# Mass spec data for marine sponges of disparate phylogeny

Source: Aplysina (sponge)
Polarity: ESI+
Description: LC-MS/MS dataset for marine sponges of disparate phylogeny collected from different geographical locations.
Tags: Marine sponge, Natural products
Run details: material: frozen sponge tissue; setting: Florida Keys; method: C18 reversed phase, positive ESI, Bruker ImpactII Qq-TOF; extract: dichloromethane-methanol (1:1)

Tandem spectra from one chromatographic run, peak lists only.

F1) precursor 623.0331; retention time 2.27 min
- {"mz": 331.955, "i": 18}
- {"mz": 393.971, "i": 32}
- {"mz": 413.976, "i": 24}
- {"mz": 415.973, "i": 20}
- {"mz": 455.987, "i": 22}
- {"mz": 475.995, "i": 28}
- {"mz": 477.989, "i": 34}
- {"mz": 540.006, "i": 91}
- {"mz": 558.017, "i": 27}
- {"mz": 623.033, "i": 100}

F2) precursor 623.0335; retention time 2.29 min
- {"mz": 331.953, "i": 14}
- {"mz": 393.972, "i": 24}
- {"mz": 413.978, "i": 15}
- {"mz": 415.972, "i": 14}
- {"mz": 455.989, "i": 20}
- {"mz": 475.993, "i": 23}
- {"mz": 477.991, "i": 38}
- {"mz": 540.007, "i": 70}
- {"mz": 558.017, "i": 30}
- {"mz": 623.032, "i": 100}

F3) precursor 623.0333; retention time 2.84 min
- {"mz": 331.952, "i": 25}
- {"mz": 351.961, "i": 14}
- {"mz": 393.971, "i": 33}
- {"mz": 413.977, "i": 16}
- {"mz": 415.973, "i": 19}
- {"mz": 455.988, "i": 24}
- {"mz": 475.996, "i": 27}
- {"mz": 477.991, "i": 34}
- {"mz": 540.007, "i": 83}
- {"mz": 541.009, "i": 13}
- {"mz": 558.017, "i": 28}
- {"mz": 623.032, "i": 100}

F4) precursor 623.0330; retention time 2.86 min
- {"mz": 393.972, "i": 22}
- {"mz": 413.979, "i": 19}
- {"mz": 455.988, "i": 21}
- {"mz": 475.994, "i": 27}
- {"mz": 477.990, "i": 28}
- {"mz": 540.006, "i": 82}
- {"mz": 558.017, "i": 30}
- {"mz": 623.032, "i": 100}

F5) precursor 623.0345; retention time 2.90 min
- {"mz": 331.956, "i": 19}
- {"mz": 351.962, "i": 15}
- {"mz": 393.971, "i": 36}
- {"mz": 413.976, "i": 19}
- {"mz": 415.973, "i": 17}
- {"mz": 455.989, "i": 26}
- {"mz": 475.995, "i": 33}
- {"mz": 477.990, "i": 29}
- {"mz": 540.006, "i": 80}
- {"mz": 558.017, "i": 31}
- {"mz": 623.032, "i": 100}

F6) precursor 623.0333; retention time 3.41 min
- {"mz": 289.944, "i": 15}
- {"mz": 331.954, "i": 14}
- {"mz": 393.971, "i": 22}
- {"mz": 413.977, "i": 20}
- {"mz": 455.988, "i": 22}
- {"mz": 457.983, "i": 14}
- {"mz": 475.994, "i": 32}
- {"mz": 477.989, "i": 43}
- {"mz": 540.006, "i": 85}
- {"mz": 558.016, "i": 27}
- {"mz": 623.032, "i": 100}

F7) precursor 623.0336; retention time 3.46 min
- {"mz": 331.953, "i": 21}
- {"mz": 351.962, "i": 12}
- {"mz": 393.970, "i": 29}
- {"mz": 415.973, "i": 17}
- {"mz": 455.988, "i": 25}
- {"mz": 475.994, "i": 26}
- {"mz": 477.990, "i": 32}
- {"mz": 540.006, "i": 71}
- {"mz": 541.010, "i": 13}
- {"mz": 558.016, "i": 24}
- {"mz": 623.032, "i": 100}

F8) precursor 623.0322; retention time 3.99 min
- {"mz": 331.954, "i": 15}
- {"mz": 351.960, "i": 15}
- {"mz": 393.971, "i": 31}
- {"mz": 413.977, "i": 31}
- {"mz": 415.974, "i": 20}
- {"mz": 455.988, "i": 21}
- {"mz": 475.995, "i": 27}
- {"mz": 477.988, "i": 39}
- {"mz": 540.007, "i": 82}
- {"mz": 558.017, "i": 33}
- {"mz": 623.033, "i": 100}

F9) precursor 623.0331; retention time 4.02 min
- {"mz": 331.954, "i": 20}
- {"mz": 393.971, "i": 37}
- {"mz": 413.977, "i": 20}
- {"mz": 455.988, "i": 26}
- {"mz": 475.994, "i": 31}
- {"mz": 477.989, "i": 39}
- {"mz": 540.007, "i": 83}
- {"mz": 558.018, "i": 29}
- {"mz": 623.032, "i": 100}

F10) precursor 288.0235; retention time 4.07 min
- {"mz": 72.081, "i": 9}
- {"mz": 288.023, "i": 100}

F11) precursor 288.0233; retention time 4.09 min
- {"mz": 72.081, "i": 10}
- {"mz": 288.023, "i": 100}

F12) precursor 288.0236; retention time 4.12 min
- {"mz": 72.082, "i": 11}
- {"mz": 134.073, "i": 4}
- {"mz": 288.023, "i": 100}
